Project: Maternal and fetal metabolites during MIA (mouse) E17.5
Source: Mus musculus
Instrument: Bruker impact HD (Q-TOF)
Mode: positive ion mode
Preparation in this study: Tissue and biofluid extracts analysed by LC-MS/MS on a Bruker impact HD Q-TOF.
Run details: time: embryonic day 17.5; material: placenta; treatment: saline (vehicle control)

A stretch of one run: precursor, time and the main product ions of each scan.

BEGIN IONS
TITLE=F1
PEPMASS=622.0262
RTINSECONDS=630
95.0866 5
184.0751 9
185.0984 4
190.0482 5
243.9413 12
264.2711 5
270.0032 5
289.9370 9
310.1070 5
317.2258 5
320.9196 6
331.9612 6
361.9377 5
362.7715 5
365.2661 5
392.2885 6
448.7633 6
451.2788 5
475.9902 8
497.9146 8
549.8003 5
558.0129 5
558.9640 5
561.3389 6
619.3711 8
619.5460 6
620.3839 6
622.0298 100
END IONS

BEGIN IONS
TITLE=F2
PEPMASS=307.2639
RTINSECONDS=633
81.0680 11
95.0885 24
111.1237 27
119.0849 13
123.1157 32
139.9818 9
148.0566 11
151.1543 10
158.9007 10
169.0821 11
173.1288 7
176.1354 11
189.1717 11
191.1432 21
210.9220 7
238.9166 7
252.9415 9
261.9326 26
305.1787 9
305.2467 15
307.2610 100
END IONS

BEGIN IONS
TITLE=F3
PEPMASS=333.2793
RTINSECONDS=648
85.0670 6
95.0839 8
96.0159 6
107.0825 8
109.0998 6
120.0922 6
121.0980 14
124.1227 13
135.0906 7
135.1163 16
149.0518 6
151.1499 16
161.1350 8
163.1523 6
171.1197 8
172.1242 6
189.1678 8
190.1327 6
206.1974 10
213.1661 6
222.0883 5
233.1947 6
235.1759 7
249.1829 8
269.2212 6
297.2543 6
331.2151 13
333.2769 100
END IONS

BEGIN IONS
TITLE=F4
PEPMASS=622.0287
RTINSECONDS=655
125.9864 3
136.9930 3
170.9700 4
175.1334 7
221.0941 3
233.1724 5
243.9415 4
246.9220 5
248.9252 4
267.1790 5
274.8950 3
275.9359 3
291.9288 4
307.9532 3
315.9727 3
333.1733 3
371.3784 4
381.2915 4
393.9694 7
455.9801 5
477.9944 5
540.0031 14
540.0416 4
573.3646 4
586.4110 4
619.3652 11
619.4577 4
622.0301 100
END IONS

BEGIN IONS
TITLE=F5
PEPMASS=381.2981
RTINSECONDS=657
79.0568 4
81.0705 3
110.0844 3
169.0174 4
174.9894 3
179.0960 3
193.0579 3
195.1167 3
235.0988 4
252.1086 5
274.9949 4
297.7729 3
321.1508 3
321.8161 3
335.2915 5
341.1920 3
342.3826 3
370.2552 4
379.2897 2
381.3015 100
END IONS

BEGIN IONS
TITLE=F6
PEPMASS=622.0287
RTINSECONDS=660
99.0418 4
117.0819 5
190.9940 5
203.1284 5
214.0686 4
245.9415 9
247.9326 5
248.9805 5
250.9754 4
267.9402 7
269.9379 7
273.1807 7
287.9410 6
290.9245 6
310.9579 4
333.9492 6
352.9448 5
381.2939 4
387.3017 5
393.9525 7
413.9781 7
517.9931 5
526.3207 5
540.0139 8
541.0089 5
605.6118 4
619.3748 6
622.0311 100
END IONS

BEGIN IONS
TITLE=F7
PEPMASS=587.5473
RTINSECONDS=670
89.0513 5
97.0247 5
125.0004 5
142.9810 4
150.0645 8
176.9984 4
216.9826 5
225.9823 4
256.2619 4
315.1518 4
339.1683 5
367.8021 5
400.2592 8
412.7358 4
420.2565 9
422.7964 13
475.1483 4
478.3339 5
479.3310 5
490.6909 5
504.3432 5
522.6053 4
527.2386 5
532.2913 5
577.5214 5
583.9361 6
585.5662 4
587.5478 100
END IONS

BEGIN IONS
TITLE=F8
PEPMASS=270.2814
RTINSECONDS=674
107.0841 5
109.1012 10
111.1192 10
114.1293 10
120.0837 9
226.2449 6
240.1417 5
253.1939 7
267.2733 11
270.2814 100
END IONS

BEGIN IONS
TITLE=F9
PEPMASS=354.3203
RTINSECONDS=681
75.0269 26
77.0070 16
85.1033 13
99.0637 10
107.0523 13
111.0582 11
125.0019 10
129.0699 13
147.0883 11
155.1278 9
157.0797 10
178.1653 9
184.0741 100
240.2412 11
251.2752 11
257.2698 9
264.2726 54
265.2715 33
267.2483 10
307.0640 11
307.2764 9
313.1979 9
313.3005 33
331.3028 75
332.2916 14
332.3421 12
343.2822 16
343.7892 10
END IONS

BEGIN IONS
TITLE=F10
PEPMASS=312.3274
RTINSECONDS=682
99.1164 7
141.9845 6
149.0628 7
163.9748 10
185.0100 8
219.1360 10
235.1780 7
252.9051 9
253.9289 5
270.2826 31
271.0691 7
280.1657 6
289.0745 7
293.2202 6
308.9103 4
310.3005 5
310.3543 6
312.3247 100
END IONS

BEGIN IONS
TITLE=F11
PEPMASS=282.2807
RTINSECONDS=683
82.9448 10
97.1018 7
115.9680 11
116.9707 5
132.0786 7
157.1232 8
199.0242 5
210.8871 13
221.0241 11
230.0088 5
233.8776 8
238.8829 11
242.2917 7
244.1774 7
251.9068 10
258.2964 5
261.8890 5
267.9029 10
279.9039 18
282.2838 100
END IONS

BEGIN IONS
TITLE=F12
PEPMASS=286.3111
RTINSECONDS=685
97.0632 6
110.9944 11
111.1142 13
117.9588 7
138.0868 11
159.1455 12
213.8765 7
219.0398 9
225.1894 10
228.8977 26
230.8902 10
233.8992 8
238.8754 14
247.9075 10
252.9112 8
253.8986 8
256.9054 8
258.8828 7
261.8951 38
263.8908 12
263.9084 14
279.9039 26
279.9666 10
281.8680 7
281.9008 18
282.8949 12
284.2946 11
286.3137 100
END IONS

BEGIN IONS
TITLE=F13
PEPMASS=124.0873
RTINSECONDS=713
116.9729 10
124.0871 100
END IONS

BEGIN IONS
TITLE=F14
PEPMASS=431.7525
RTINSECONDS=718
140.9856 73
148.9889 38
155.0017 58
163.0186 91
170.9850 38
174.9889 92
181.0161 62
183.0302 63
184.0485 56
184.0748 86
189.0074 100
193.0533 46
202.0361 37
213.0153 64
215.0055 44
223.0385 36
231.0385 37
233.0924 50
243.0638 44
277.0573 40
304.1278 36
364.9205 42
374.1833 37
384.7341 37
386.1646 50
429.2829 38
429.3717 73
431.7488 42
END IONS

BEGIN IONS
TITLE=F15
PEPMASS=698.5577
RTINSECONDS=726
125.0003 4
184.0741 100
185.0783 4
262.2535 15
263.2589 3
280.2642 2
518.4901 3
680.5471 5
681.5518 2
END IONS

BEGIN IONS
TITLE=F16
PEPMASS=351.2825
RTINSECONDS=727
82.0662 3
85.0966 4
86.0967 7
127.1498 3
130.0519 6
150.0549 4
174.9942 6
175.1518 3
184.0732 100
185.0740 11
223.1560 4
239.2294 8
256.2725 7
262.1904 6
262.2524 45
263.2571 23
264.2675 6
279.2236 7
284.2861 6
291.1309 3
312.3236 8
312.7556 3
333.3030 4
334.2890 3
342.2812 25
342.7819 22
349.1987 5
349.3905 3
END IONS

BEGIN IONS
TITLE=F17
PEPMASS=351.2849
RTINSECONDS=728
83.0873 3
86.0971 6
99.1171 3
122.0980 2
124.9697 2
125.0017 6
184.0746 100
193.1460 3
203.8982 3
215.1149 2
223.1588 3
234.1841 6
239.2288 4
256.2684 8
262.2520 41
263.2617 5
264.2249 2
264.2676 8
273.0042 3
307.2161 3
327.9907 2
342.2816 13
343.2852 4
346.1960 3
END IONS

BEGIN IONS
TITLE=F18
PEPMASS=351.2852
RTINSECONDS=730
86.0961 8
109.1014 4
125.0017 21
133.1010 3
151.1543 4
175.1509 3
184.0743 100
185.0757 6
207.1931 3
224.1531 3
225.1075 3
239.2379 3
245.2219 4
256.2603 3
257.2716 3
262.2552 32
263.2529 4
264.2594 3
284.2959 2
294.7373 2
300.2358 3
308.1861 3
321.2551 3
340.2674 4
342.2196 3
342.2811 18
342.7801 8
343.2776 4
END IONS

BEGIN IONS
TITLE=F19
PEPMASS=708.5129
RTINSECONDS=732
86.0964 3
87.0460 4
124.9999 3
184.0744 100
185.0775 7
203.1284 2
383.1463 2
439.2075 5
495.2669 8
496.2712 4
551.3274 5
607.3857 5
608.4012 2
663.4543 8
664.4598 3
705.5843 10
706.5377 25
708.5166 9
END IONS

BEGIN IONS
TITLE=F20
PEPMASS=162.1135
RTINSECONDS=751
115.9653 8
116.9666 8
117.9761 15
147.0592 10
162.1112 100
END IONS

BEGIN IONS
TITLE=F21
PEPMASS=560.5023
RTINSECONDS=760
117.0780 1
137.1060 1
175.0267 1
194.9876 1
199.1523 1
203.1292 1
207.0167 1
222.1290 1
238.1432 1
247.8323 1
272.1806 1
282.2696 1
284.2533 1
286.2224 1
310.3057 2
345.7615 1
361.1631 1
416.2305 1
435.9660 1
457.2814 1
458.2831 1
466.0140 1
502.0255 1
517.3300 1
524.4681 1
557.3861 1
557.4251 1
560.5030 100
END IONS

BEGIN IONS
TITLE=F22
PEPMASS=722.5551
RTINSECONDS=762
81.0695 1
99.0790 1
124.9993 1
184.0728 13
185.0773 2
221.2289 1
282.2797 1
284.2950 1
327.3383 1
339.2882 1
363.2885 2
364.2804 1
538.5238 1
542.4936 1
557.5289 1
560.4992 1
561.5202 1
624.8047 1
663.4579 1
685.4346 2
686.4375 2
719.4929 2
719.5825 2
719.9864 2
720.5206 1
720.5931 2
720.9215 1
722.5535 100
END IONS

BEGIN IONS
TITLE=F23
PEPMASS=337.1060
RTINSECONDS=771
83.0899 12
111.1184 11
114.0937 14
120.0873 12
140.0632 15
190.9032 11
201.0600 12
202.0988 7
213.0123 10
218.9967 7
232.8750 7
311.1385 11
322.2668 11
335.2196 17
337.1015 100
END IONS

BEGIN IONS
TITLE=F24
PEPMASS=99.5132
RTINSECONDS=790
88.0055 34
92.9509 9
97.0095 100
98.0069 46
END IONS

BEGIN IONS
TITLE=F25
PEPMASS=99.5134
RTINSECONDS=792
84.9456 37
88.0062 65
97.0128 100
END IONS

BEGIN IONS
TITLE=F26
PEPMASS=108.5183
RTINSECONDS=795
87.0068 36
89.0024 20
97.0105 79
97.9484 11
98.0159 80
106.0153 100
END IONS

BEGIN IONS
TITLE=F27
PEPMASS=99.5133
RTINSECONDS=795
79.0007 7
88.0063 32
89.1023 6
95.9425 4
97.0104 100
97.0368 3
98.0092 30
END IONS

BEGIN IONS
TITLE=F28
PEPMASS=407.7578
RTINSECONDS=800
86.0969 60
97.1027 22
136.9233 26
143.0068 23
163.0182 31
184.0731 53
261.0847 22
295.1905 31
311.1949 30
313.2003 30
329.2018 41
331.2202 100
332.2231 32
333.1695 31
334.1732 51
335.1710 56
336.1692 24
337.1653 65
337.2071 36
343.2034 27
362.0112 42
364.2592 37
367.1964 32
394.7595 57
395.7735 45
396.2330 35
396.2815 36
397.2548 29
END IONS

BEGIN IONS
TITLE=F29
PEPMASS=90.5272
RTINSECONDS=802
79.0140 12
87.0056 24
88.0075 16
88.0240 100
89.0019 8
END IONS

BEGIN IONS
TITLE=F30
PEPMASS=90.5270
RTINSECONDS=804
77.9983 9
79.0007 14
79.0201 29
87.0058 40
88.0257 100
END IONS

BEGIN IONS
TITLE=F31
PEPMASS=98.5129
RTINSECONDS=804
77.9993 9
87.0048 100
88.0260 12
89.0441 5
90.9460 9
96.0079 7
97.0083 8
END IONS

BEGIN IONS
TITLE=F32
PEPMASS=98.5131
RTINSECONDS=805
87.0049 100
88.0040 11
88.0246 12
90.9517 15
96.0095 85
97.0067 8
END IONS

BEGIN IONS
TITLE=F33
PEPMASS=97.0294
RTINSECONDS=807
78.0048 23
82.9970 7
86.0064 24
87.0070 100
93.0105 11
END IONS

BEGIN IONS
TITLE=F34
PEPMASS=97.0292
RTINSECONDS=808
86.3107 7
87.0046 100
89.5063 7
95.0130 21
95.5110 9
END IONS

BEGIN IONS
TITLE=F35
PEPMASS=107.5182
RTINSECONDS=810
77.0030 16
84.0141 41
85.9478 21
86.0071 100
87.0031 60
93.0216 47
95.0006 45
95.0162 31
95.0315 19
96.0084 49
97.9530 16
98.0119 30
99.9480 12
104.0182 26
END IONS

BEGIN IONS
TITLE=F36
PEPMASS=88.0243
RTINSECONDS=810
74.9976 12
77.9973 15
79.8854 18
85.0085 19
85.9512 20
86.0064 100
END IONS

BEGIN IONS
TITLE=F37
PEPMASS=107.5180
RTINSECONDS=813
86.0073 100
87.0041 59
95.0113 71
95.0324 23
96.0078 24
98.0153 19
98.9504 16
99.0162 18
104.0195 15
END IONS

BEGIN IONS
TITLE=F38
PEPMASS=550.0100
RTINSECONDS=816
95.0098 6
113.9652 6
115.9614 19
133.9744 26
151.9795 5
212.9157 5
228.9215 5
248.9153 7
299.9284 5
319.9284 7
414.7654 7
453.9480 5
475.2910 5
477.8858 5
501.5309 4
516.9128 6
525.9926 8
526.5070 12
526.9932 100
527.4976 24
527.9982 6
528.5062 5
528.9973 8
537.0034 5
538.5078 15
539.0028 5
542.5043 5
548.4009 5
END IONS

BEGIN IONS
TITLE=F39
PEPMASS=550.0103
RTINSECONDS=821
115.9605 34
133.9505 13
133.9709 26
244.9265 12
247.9309 10
250.9172 10
266.9261 12
298.8673 10
324.9666 9
339.9452 10
394.2976 9
395.1461 10
408.9769 10
441.4807 9
444.8872 12
445.3937 11
475.1715 10
496.4807 10
505.8205 9
526.5067 16
526.9972 100
527.4949 12
527.8873 11
527.9958 14
537.0115 22
537.4997 16
537.9891 15
546.7810 9
END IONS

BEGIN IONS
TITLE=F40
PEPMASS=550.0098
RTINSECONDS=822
115.9616 28
133.9700 16
247.9342 8
301.8859 6
343.2076 7
359.9339 6
381.3006 6
384.9291 6
394.4491 6
411.8398 6
423.6817 7
436.1538 6
452.9317 9
475.3493 6
475.7975 6
488.8837 7
507.9560 6
516.1227 6
523.7243 6
526.4973 14
526.9944 100
527.4862 48
528.5147 6
537.0019 8
538.0069 10
538.5063 13
538.9830 6
539.9816 6
END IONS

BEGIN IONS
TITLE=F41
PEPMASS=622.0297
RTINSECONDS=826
102.0545 3
145.9975 2
199.0647 2
247.9335 2
248.9131 4
269.0007 3
331.9480 2
336.0385 2
342.3528 2
363.2889 2
385.1306 2
391.9722 2
393.9811 3
411.9814 4
415.9670 2
418.2428 2
478.1900 2
504.8366 2
504.9451 2
533.6283 2
536.1116 2
540.0061 13
558.0115 5
567.6204 2
574.2372 2
589.6927 2
607.7582 2
622.0284 100
END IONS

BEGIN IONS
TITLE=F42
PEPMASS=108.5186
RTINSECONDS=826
86.0050 10
87.0050 67
95.0122 23
96.0103 100
98.0153 9
99.1234 8
105.0195 11
END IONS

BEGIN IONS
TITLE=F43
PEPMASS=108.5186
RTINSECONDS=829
77.9997 10
78.9999 3
87.0037 29
95.0130 7
96.0094 100
99.9467 5
100.0757 6
101.9536 6
105.0171 9
END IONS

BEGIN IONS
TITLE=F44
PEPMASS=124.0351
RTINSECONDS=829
78.0333 32
80.0473 18
103.9969 34
113.9647 100
124.0359 76
END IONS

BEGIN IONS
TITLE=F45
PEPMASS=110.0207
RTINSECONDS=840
78.0011 7
82.9954 4
86.0078 11
87.0052 100
88.0064 3
96.0095 78
98.0072 3
99.0138 18
99.9439 3
105.0136 4
106.0186 3
END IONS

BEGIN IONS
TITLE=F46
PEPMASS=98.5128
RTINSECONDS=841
86.0069 13
87.0060 100
89.9512 7
90.9495 5
95.0112 14
96.0106 73
END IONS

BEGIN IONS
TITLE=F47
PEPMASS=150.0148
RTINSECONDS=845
80.9751 7
90.0584 12
123.0122 13
132.0051 12
132.0624 11
134.8260 5
140.0315 12
141.0310 14
143.0904 8
146.0296 11
150.0125 100
END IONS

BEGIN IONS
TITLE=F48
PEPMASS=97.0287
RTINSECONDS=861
82.9461 7
87.0048 100
END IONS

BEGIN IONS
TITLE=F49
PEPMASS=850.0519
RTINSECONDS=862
184.9649 5
185.9389 6
201.0792 5
212.9198 6
216.0816 4
220.9599 5
245.9364 19
268.0069 5
333.1560 7
368.9783 5
411.9545 7
443.0020 5
469.8571 6
515.9601 5
518.7742 5
539.2145 11
543.9589 5
563.9673 7
604.7235 5
614.8072 7
635.9699 5
675.9798 16
708.8282 8
773.9044 5
797.9626 7
807.9966 100
809.0075 15
850.0443 35
END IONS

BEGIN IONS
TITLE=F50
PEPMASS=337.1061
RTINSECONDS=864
143.0483 19
144.0838 6
157.0050 15
198.9933 14
205.8854 11
212.1297 18
234.9929 15
262.0583 10
264.8781 6
264.9106 11
271.9239 18
293.8857 16
294.8720 8
294.9102 11
335.1606 23
337.1013 100
END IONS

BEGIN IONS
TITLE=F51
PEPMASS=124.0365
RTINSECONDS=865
113.9712 100
124.0379 93
END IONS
